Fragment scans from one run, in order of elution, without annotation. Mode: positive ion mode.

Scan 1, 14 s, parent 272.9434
ions = [
    (156.042,999),
    (104.991,281),
    (96.922,193),
    (80.949,135),
    (203.052,104),
    (158.036,64),
    (98.917,59),
    (140.065,45),
    (157.049,42),
    (130.060,37),
    (116.993,36)
]

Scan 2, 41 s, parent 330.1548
ions = [
    (266.103,999),
    (176.069,446),
    (164.070,349),
    (152.070,268),
    (137.058,231),
    (146.059,212),
    (151.062,175),
    (149.061,137),
    (194.081,126),
    (267.107,121),
    (169.047,121),
    (248.087,113),
    (123.046,84),
    (162.056,83),
    (135.044,79),
    (158.058,78),
    (102.056,73),
    (206.080,62)
]

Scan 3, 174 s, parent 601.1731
ions = [
    (601.174,999),
    (539.177,104),
    (540.180,60),
    (379.097,59),
    (214.074,44),
    (469.136,43),
    (461.128,40),
    (541.150,39),
    (457.122,39),
    (427.132,32),
    (313.083,30),
    (399.129,30),
    (462.127,30),
    (329.089,27),
    (401.106,25)
]

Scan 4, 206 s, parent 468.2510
ions = [
    (194.082,999),
    (151.075,320),
    (291.083,294),
    (230.112,192),
    (177.054,184),
    (110.069,171),
    (195.084,169),
    (395.203,156),
    (423.201,152),
    (166.084,118),
    (324.128,80),
    (209.101,79),
    (292.090,70),
    (333.096,66),
    (424.208,66)
]

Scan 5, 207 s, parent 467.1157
ions = [
    (467.116,999),
    (194.081,317),
    (151.075,216),
    (291.084,167),
    (177.051,150),
    (156.076,117),
    (145.025,78),
    (110.070,74),
    (178.053,71),
    (333.096,59),
    (435.216,57),
    (146.029,42),
    (152.072,41),
    (195.078,41),
    (120.078,39),
    (166.084,39),
    (464.180,39),
    (131.049,37)
]

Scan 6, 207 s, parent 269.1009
ions = [
    (254.067,999),
    (145.029,978),
    (117.032,677),
    (177.052,609),
    (149.058,562),
    (255.073,304),
    (252.061,272)
]

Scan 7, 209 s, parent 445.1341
ions = [
    (177.054,999),
    (145.028,235),
    (178.057,134),
    (443.297,125),
    (86.097,75),
    (176.088,51),
    (117.033,43),
    (271.180,42),
    (84.079,36),
    (171.111,32),
    (129.098,32),
    (275.159,31),
    (156.114,31),
    (132.103,29),
    (143.114,29),
    (442.096,28),
    (202.085,27)
]

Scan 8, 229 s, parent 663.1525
ions = [
    (622.030,999),
    (663.155,887),
    (347.093,374),
    (498.109,177),
    (661.181,142),
    (660.162,124),
    (348.097,113),
    (660.228,85),
    (493.131,82),
    (339.046,78),
    (540.001,74),
    (177.055,71),
    (497.106,68),
    (324.216,58),
    (623.031,56)
]

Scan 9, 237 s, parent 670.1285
ions = [
    (622.025,999),
    (621.112,225),
    (313.069,200),
    (629.146,180),
    (541.093,168),
    (497.103,146),
    (623.034,145),
    (479.097,118),
    (519.116,112),
    (467.097,105),
    (489.070,103),
    (651.151,102),
    (461.086,99),
    (365.064,93),
    (587.135,83),
    (229.032,80),
    (177.052,76),
    (652.161,70)
]

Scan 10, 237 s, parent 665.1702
ions = [
    (622.029,999),
    (519.113,452),
    (313.070,314),
    (520.121,165),
    (623.033,113),
    (665.171,98),
    (501.098,92),
    (314.076,88),
    (457.112,86),
    (475.131,85),
    (295.059,74),
    (137.055,58),
    (439.102,57),
    (624.040,56),
    (283.057,52),
    (337.073,52),
    (379.082,50),
    (397.090,48)
]

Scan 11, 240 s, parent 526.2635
ions = [
    (526.264,999),
    (413.178,419),
    (456.081,103),
    (414.183,91),
    (395.161,83),
    (364.209,56),
    (394.189,53)
]

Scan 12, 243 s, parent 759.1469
ions = [
    (517.135,999),
    (355.081,468),
    (518.138,309),
    (295.058,137),
    (356.087,132),
    (313.069,111),
    (219.100,107),
    (220.060,74),
    (400.125,68),
    (457.110,68),
    (296.063,55),
    (379.079,42),
    (361.074,38),
    (499.125,37),
    (439.096,37),
    (519.139,37),
    (337.067,35),
    (397.094,33)
]

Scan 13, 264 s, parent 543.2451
ions = [
    (136.074,999),
    (156.076,367),
    (181.096,358),
    (209.089,236),
    (110.070,181),
    (120.079,143),
    (342.156,132),
    (159.091,116),
    (137.079,98),
    (302.150,87),
    (257.128,85),
    (413.190,83),
    (325.127,60),
    (328.160,50),
    (285.117,48),
    (130.064,48),
    (374.189,45),
    (229.132,39)
]

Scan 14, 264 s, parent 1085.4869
ions = [
    (1085.487,999),
    (156.076,174),
    (373.187,80),
    (514.247,73),
    (714.334,70),
    (697.309,55),
    (342.157,50),
    (169.075,48),
    (698.310,34),
    (930.421,33),
    (715.344,32),
    (515.248,31),
    (159.090,27),
    (302.152,27),
    (902.433,24),
    (931.412,24),
    (531.275,21),
    (328.166,21)
]

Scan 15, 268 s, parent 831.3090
ions = [
    (177.054,999),
    (291.086,861),
    (167.033,613),
    (245.079,261),
    (309.096,232),
    (97.028,199),
    (292.090,156),
    (178.059,136),
    (219.100,120),
    (273.072,67),
    (227.069,50),
    (310.099,49),
    (829.033,48),
    (145.026,42),
    (189.090,40),
    (217.085,37),
    (168.038,34),
    (293.090,33)
]

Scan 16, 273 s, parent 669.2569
ions = [
    (622.029,999),
    (177.054,233),
    (623.035,173),
    (359.123,161),
    (540.005,63),
    (120.081,43),
    (313.080,43),
    (621.924,38)
]

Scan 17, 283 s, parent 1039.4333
ions = [
    (1039.439,999),
    (361.036,716),
    (701.389,467),
    (1037.414,188),
    (702.387,175),
    (203.012,94),
    (510.272,74),
    (362.038,72),
    (703.390,71),
    (1036.489,65),
    (482.343,63),
    (363.042,55),
    (177.055,48)
]

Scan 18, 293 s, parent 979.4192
ions = [
    (361.039,999),
    (979.415,699),
    (977.399,209),
    (641.366,151),
    (362.041,105),
    (203.014,67),
    (642.369,58),
    (421.309,53),
    (359.026,52),
    (422.311,46),
    (241.035,36),
    (439.327,31),
    (859.418,30),
    (141.014,29),
    (379.054,28),
    (263.037,28),
    (189.162,24),
    (440.328,24)
]

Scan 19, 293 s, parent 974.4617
ions = [
    (361.037,999),
    (421.310,503),
    (439.320,494),
    (393.314,364),
    (141.017,235),
    (263.041,214),
    (189.164,213),
    (422.314,186),
    (159.027,183),
    (483.345,179),
    (205.157,178),
    (440.327,167),
    (381.279,158),
    (971.411,135),
    (281.051,127),
    (375.305,126),
    (437.336,119),
    (411.264,117)
]

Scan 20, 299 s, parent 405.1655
ions = [
    (167.081,999),
    (359.124,916),
    (195.076,613),
    (139.049,298),
    (313.083,236),
    (360.131,204),
    (331.093,159),
    (175.050,126),
    (223.072,110),
    (203.045,105),
    (179.043,102),
    (286.096,98),
    (167.048,95),
    (135.042,90),
    (257.094,77),
    (235.074,77),
    (196.083,76),
    (137.020,76)
]

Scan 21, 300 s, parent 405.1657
ions = [
    (167.080,999),
    (359.126,565),
    (139.050,443),
    (195.075,423),
    (203.045,188),
    (175.051,187),
    (313.083,183),
    (167.046,164),
    (331.090,85),
    (235.066,82),
    (360.121,68),
    (121.040,66),
    (149.069,65),
    (120.080,61),
    (223.069,59),
    (196.078,59),
    (179.042,50),
    (257.101,50)
]

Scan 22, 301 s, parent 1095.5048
ions = [
    (493.082,999),
    (494.082,236),
    (423.324,162),
    (424.330,135),
    (203.014,125),
    (625.373,80),
    (339.057,59),
    (191.177,56),
    (219.140,51),
    (361.039,51),
    (313.055,50),
    (152.069,45),
    (495.086,43),
    (159.027,38),
    (373.072,37),
    (205.192,31),
    (425.336,31),
    (492.981,31)
]

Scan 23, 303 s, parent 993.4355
ions = [
    (993.433,999),
    (361.037,410),
    (437.343,360),
    (455.351,300),
    (409.346,298),
    (438.343,185),
    (657.397,168),
    (410.349,152),
    (456.356,136),
    (377.034,123),
    (203.180,87),
    (362.042,71),
    (965.465,69),
    (141.015,62),
    (658.402,62),
    (391.331,55),
    (397.306,51),
    (359.021,50)
]

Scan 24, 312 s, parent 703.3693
ions = [
    (423.325,999),
    (191.178,406),
    (424.330,324),
    (233.152,234),
    (187.147,234),
    (189.163,197),
    (219.137,192),
    (203.178,128),
    (377.320,87),
    (205.194,78),
    (175.147,74),
    (201.165,73),
    (192.181,68),
    (231.137,59),
    (173.131,56),
    (133.099,42),
    (188.151,41),
    (149.131,41)
]

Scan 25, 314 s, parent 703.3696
ions = [
    (423.326,999),
    (191.179,442),
    (424.329,305),
    (187.146,271),
    (189.164,260),
    (233.152,245),
    (219.137,217),
    (203.179,114),
    (377.319,92),
    (201.163,90),
    (192.183,86),
    (175.149,70),
    (149.134,57),
    (119.083,55),
    (205.192,55),
    (133.099,50),
    (234.157,49),
    (188.152,48)
]

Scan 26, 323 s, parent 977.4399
ions = [
    (977.439,999),
    (439.357,220),
    (440.359,184),
    (377.033,139),
    (191.177,117),
    (361.039,85),
    (641.403,84),
    (203.179,68),
    (949.468,67),
    (205.195,59),
    (381.005,57),
    (623.395,52),
    (359.027,50),
    (192.181,47),
    (642.403,42),
    (378.038,37),
    (950.474,32),
    (331.065,31)
]

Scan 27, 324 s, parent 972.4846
ions = [
    (439.357,999),
    (191.179,305),
    (440.361,291),
    (205.195,239),
    (247.169,194),
    (203.179,173),
    (192.183,117),
    (261.188,99),
    (641.399,90),
    (249.182,88),
    (393.357,82),
    (377.032,73),
    (949.480,70),
    (235.172,67),
    (441.364,64),
    (331.064,57),
    (201.162,51),
    (217.189,46)
]

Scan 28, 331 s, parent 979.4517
ions = [
    (979.453,999),
    (361.038,840),
    (440.359,178),
    (439.357,163),
    (977.444,139),
    (641.405,138),
    (362.043,133),
    (203.016,97),
    (205.195,56),
    (191.177,55),
    (441.367,48),
    (379.050,48),
    (642.405,45),
    (393.350,39),
    (203.179,36),
    (206.197,31),
    (377.034,30),
    (248.170,30)
]

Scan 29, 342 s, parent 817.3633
ions = [
    (361.037,999),
    (817.365,617),
    (203.017,201),
    (362.040,196),
    (815.351,195),
    (359.027,54),
    (377.026,41),
    (241.033,40),
    (363.033,38),
    (204.017,35)
]

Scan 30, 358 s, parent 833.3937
ions = [
    (361.037,999),
    (833.395,599),
    (362.041,115),
    (203.016,105),
    (831.383,45),
    (241.034,30),
    (363.042,30),
    (203.179,27),
    (438.340,23),
    (379.048,22),
    (410.352,21),
    (199.019,20)
]

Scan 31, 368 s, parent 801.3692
ions = [
    (361.038,999),
    (801.369,657),
    (203.016,192),
    (362.040,111),
    (241.030,61),
    (379.048,48),
    (423.326,39),
    (199.022,37),
    (424.329,32),
    (363.044,29),
    (681.367,24),
    (425.335,23),
    (413.023,21),
    (205.193,21)
]

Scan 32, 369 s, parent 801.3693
ions = [
    (361.038,999),
    (801.369,648),
    (203.016,200),
    (362.042,125),
    (241.031,53),
    (424.329,50),
    (379.048,45),
    (423.327,33),
    (413.026,31),
    (199.021,29),
    (363.042,28),
    (217.031,23),
    (425.334,22),
    (205.194,21),
    (681.364,20)
]

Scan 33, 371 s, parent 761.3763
ions = [
    (423.327,999),
    (233.152,369),
    (191.177,363),
    (424.330,346),
    (187.146,300),
    (189.163,278),
    (192.183,105),
    (219.135,96),
    (201.164,90),
    (203.179,89),
    (234.158,88),
    (188.150,77),
    (425.335,66),
    (377.322,63),
    (190.164,57),
    (159.026,56),
    (141.017,53),
    (231.137,53)
]

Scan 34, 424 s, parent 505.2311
ions = [
    (505.231,999),
    (335.260,500),
    (170.978,419),
    (459.191,177),
    (227.006,166),
    (124.936,101),
    (313.270,86),
    (323.195,76),
    (127.014,73),
    (336.263,65),
    (195.007,61),
    (245.017,47),
    (183.041,46)
]

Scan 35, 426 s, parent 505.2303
ions = [
    (505.232,999),
    (335.259,336),
    (170.979,283),
    (459.190,212),
    (124.935,128),
    (323.199,109),
    (227.003,96),
    (142.948,79),
    (201.054,65),
    (245.013,59),
    (263.025,57),
    (477.203,57),
    (195.000,55),
    (155.013,54)
]

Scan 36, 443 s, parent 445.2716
ions = [
    (155.009,999),
    (183.040,640),
    (98.983,258),
    (156.014,33),
    (184.043,30),
    (183.004,25),
    (147.118,21)
]

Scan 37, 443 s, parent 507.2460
ions = [
    (337.274,999),
    (507.242,281),
    (338.277,203),
    (170.978,139),
    (127.015,81),
    (201.051,51),
    (461.203,50),
    (263.239,40),
    (95.086,36),
    (124.936,35),
    (183.040,35),
    (325.214,26),
    (133.101,23),
    (155.008,23),
    (107.085,22)
]

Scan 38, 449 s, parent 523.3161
ions = [
    (337.273,999),
    (338.277,216),
    (183.042,154),
    (201.052,67),
    (127.015,64),
    (155.008,58),
    (95.086,50),
    (339.273,39),
    (98.982,34),
    (175.150,31),
    (337.197,28),
    (81.067,27),
    (263.234,24)
]

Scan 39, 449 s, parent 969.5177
ions = [
    (507.245,999),
    (337.275,282),
    (508.249,268),
    (338.276,73),
    (508.339,53),
    (509.248,38),
    (201.050,28),
    (183.045,26),
    (485.263,26),
    (445.265,24)
]

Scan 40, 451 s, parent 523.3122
ions = [
    (337.272,999),
    (183.041,340),
    (338.279,262),
    (201.050,93),
    (155.009,62),
    (83.083,60),
    (127.015,52),
    (93.071,42),
    (95.086,37),
    (109.099,37)
]

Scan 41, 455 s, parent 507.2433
ions = [
    (507.245,999),
    (170.979,437),
    (337.275,239),
    (461.202,234),
    (124.936,187),
    (227.001,160),
    (183.041,89),
    (462.209,67),
    (325.211,61),
    (142.939,56),
    (338.278,56),
    (136.045,49)
]

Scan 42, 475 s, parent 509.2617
ions = [
    (509.261,999),
    (170.979,534),
    (339.289,157),
    (463.225,111),
    (227.006,104),
    (124.935,102),
    (507.249,83),
    (340.290,62),
    (464.222,62),
    (481.218,49)
]

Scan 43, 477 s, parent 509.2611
ions = [
    (509.263,999),
    (170.977,476),
    (339.287,269),
    (227.004,111),
    (463.220,108),
    (124.937,86),
    (507.248,74),
    (142.948,61),
    (481.231,41),
    (327.232,37)
]

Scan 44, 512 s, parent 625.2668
ions = [
    (622.028,999),
    (623.032,247),
    (540.004,112),
    (477.988,54),
    (558.017,44),
    (625.262,34),
    (393.969,31),
    (475.994,28),
    (541.011,22)
]

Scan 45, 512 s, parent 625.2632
ions = [
    (622.028,999),
    (623.032,276),
    (540.006,128),
    (477.989,68),
    (558.015,52),
    (393.969,33),
    (455.986,29),
    (475.991,28),
    (541.007,25),
    (415.970,25),
    (625.267,22)
]

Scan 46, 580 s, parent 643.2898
ions = [
    (643.289,999),
    (203.051,37)
]

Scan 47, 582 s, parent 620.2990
ions = [
    (561.285,999),
    (562.289,407),
    (540.005,384),
    (593.276,168),
    (477.988,161),
    (558.014,133),
    (475.993,89),
    (563.291,82),
    (455.985,76),
    (533.254,75),
    (620.300,74),
    (461.231,73),
    (459.213,67),
    (415.971,64),
    (575.268,63),
    (541.012,59),
    (460.228,58),
    (393.971,57)
]

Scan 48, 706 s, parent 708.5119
ions = [
    (607.391,999),
    (663.453,698),
    (551.328,696),
    (495.264,477),
    (608.394,382),
    (664.457,356),
    (552.332,247),
    (496.274,176),
    (439.204,86),
    (609.392,70),
    (497.271,68),
    (665.464,65),
    (203.049,51),
    (607.310,37),
    (706.132,33),
    (553.337,31)
]

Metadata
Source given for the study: food metagenome
Acquired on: maXis
Study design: Untargeted LC-MS/MS metabolomics of a wide range of fruit, vegetable and other plant foods extracted with ethanol, as part of the Global FoodOmics project. Runs are single food items, with solvent blanks and standard mixes; no treatment comparison is intended.
Preparation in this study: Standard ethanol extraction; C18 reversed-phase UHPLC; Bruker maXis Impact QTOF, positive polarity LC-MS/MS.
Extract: ethanol
Method: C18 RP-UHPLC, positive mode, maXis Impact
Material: red chard, stem
Study: GFOP - Food - Plate20 fruit/veg
Tags: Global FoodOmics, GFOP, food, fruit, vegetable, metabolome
